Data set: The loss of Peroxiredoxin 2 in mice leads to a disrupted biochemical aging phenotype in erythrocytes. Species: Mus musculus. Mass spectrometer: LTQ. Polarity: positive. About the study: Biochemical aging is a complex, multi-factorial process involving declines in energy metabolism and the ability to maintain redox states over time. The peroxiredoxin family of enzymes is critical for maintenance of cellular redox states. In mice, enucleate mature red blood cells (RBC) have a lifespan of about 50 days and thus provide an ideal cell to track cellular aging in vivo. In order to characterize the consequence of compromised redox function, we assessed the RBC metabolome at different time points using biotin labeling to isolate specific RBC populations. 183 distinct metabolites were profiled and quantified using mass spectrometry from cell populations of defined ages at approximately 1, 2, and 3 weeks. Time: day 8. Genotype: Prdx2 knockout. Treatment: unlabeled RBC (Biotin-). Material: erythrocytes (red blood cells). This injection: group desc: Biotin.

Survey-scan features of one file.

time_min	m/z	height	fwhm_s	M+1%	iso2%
5.30	695.2	2.3e4	3	-	-
5.30	704.7	2.0e4	4	-	-
5.30	507.4	2.0e4	4	-	-
5.30	586.3	2.0e4	9	-	-
5.30	668.7	2.0e4	4	-	-
5.30	866.5	1.9e4	5	-	-
5.30	963.5	1.9e4	4	-	-
5.30	557.7	1.9e4	2	-	-
5.30	672.5	1.7e4	2	-	-
5.30	800.9	1.6e4	4	-	-
5.30	551.7	1.6e4	2	-	-
5.30	872.9	1.6e4	5	-	-
5.30	514.3	1.5e4	4	-	-
5.30	900.4	1.2e4	3	-	-
5.30	570.0	1.0e4	4	-	-
5.31	387.3	6.3e4	3	-	-
5.31	415.2	4.7e4	4	-	-
5.31	834.9	4.5e4	7	61	-
5.31	722.9	4.2e4	2	-	-
5.31	315.2	3.8e4	12	-	-
5.31	698.8	3.5e4	4	49	-
5.31	294.2	3.5e4	6	-	-
5.31	825.8	3.0e4	6	-	-
5.31	691.4	2.6e4	6	-	-
5.31	735.4	2.6e4	5	-	-
5.31	688.2	2.4e4	4	66	-
5.31	724.6	2.4e4	7	-	-
5.31	874.7	2.3e4	4	83	-
5.31	809.7	2.3e4	3	-	-
5.31	877.4	2.1e4	3	-	-
5.31	690.6	1.9e4	6	-	-
5.31	731.3	1.9e4	4	-	-
5.31	160.3	1.9e4	10	-	-
5.31	611.3	1.9e4	3	-	-
5.31	444.4	1.9e4	6	-	-
5.31	808.4	1.8e4	10	-	-
5.31	252.2	1.7e4	3	-	-
5.31	798.0	1.7e4	9	-	-
5.31	656.4	1.6e4	5	-	-
5.31	840.8	1.5e4	4	-	-
5.31	779.5	1.3e4	4	-	-
5.31	143.2	1.0e4	5	-	-
5.32	450.0	6.5e4	10	-	-
5.32	201.0	5.5e4	29	-	-
5.32	750.4	5.3e4	5	-	-
5.32	244.1	5.2e4	6	-	-
5.32	802.4	3.6e4	2	38	-
5.32	696.9	3.5e4	4	-	-
5.32	697.8	3.4e4	4	-	-
5.32	812.6	3.0e4	4	-	-
5.32	806.6	2.9e4	8	-	-
5.32	508.4	1.8e4	7	-	-
5.32	530.2	1.6e4	2	-	-
5.32	873.9	1.4e4	5	-	-
5.32	104.2	1.4e4	20	-	-
5.32	706.2	1.0e4	4	-	-
5.32	728.1	6.9e4	2	-	-
5.32	727.2	5.3e4	3	-	-
5.32	709.3	1.9e4	5	-	-
5.32	652.4	1.7e4	6	-	-
5.32	740.8	1.7e4	3	-	-
5.32	499.3	1.7e4	3	-	-
5.32	534.3	1.4e4	5	-	-
5.32	676.0	1.3e4	6	-	-
5.33	702.3	2.9e4	3	-	-
5.33	630.4	2.8e4	4	-	-
5.33	225.2	2.6e4	13	-	-
5.33	673.9	1.8e4	2	-	-
5.33	666.2	1.8e4	4	-	-
5.33	192.1	1.5e4	6	-	-
5.33	628.3	1.3e4	2	-	-
5.33	846.5	1.3e4	4	-	-
5.33	643.4	9.8e3	4	-	-
5.33	574.2	7.2e4	2	48	26
5.33	522.6	6.5e4	2	-	-
5.33	440.2	6.0e4	4	-	-
5.33	378.2	5.1e4	3	-	-
5.33	703.5	2.7e4	2	-	-
5.33	561.3	2.6e4	9	-	-
5.33	164.3	2.5e4	14	-	-
5.33	739.1	2.0e4	2	-	-
5.33	467.2	1.9e4	5	-	-
5.33	817.5	1.7e4	4	-	-
5.33	497.2	1.7e4	14	-	-
5.33	690.1	1.6e4	4	-	-
5.33	682.0	1.6e4	3	-	-
5.33	734.1	1.5e4	4	-	-
5.33	538.7	1.4e4	4	-	-
5.34	510.2	4.4e4	3	-	-
5.34	532.3	2.5e4	7	-	-
5.34	544.2	2.4e4	2	-	-
5.34	159.2	2.3e4	8	-	-
5.34	618.5	2.0e4	8	-	-
5.34	780.7	1.7e4	4	-	-
5.34	663.7	1.6e4	2	-	-
5.35	383.3	6.0e4	6	-	-
5.35	506.1	4.0e4	5	-	-
5.35	501.2	2.7e4	5	-	-
5.35	511.3	2.7e4	4	-	-
5.35	609.4	2.5e4	14	-	-
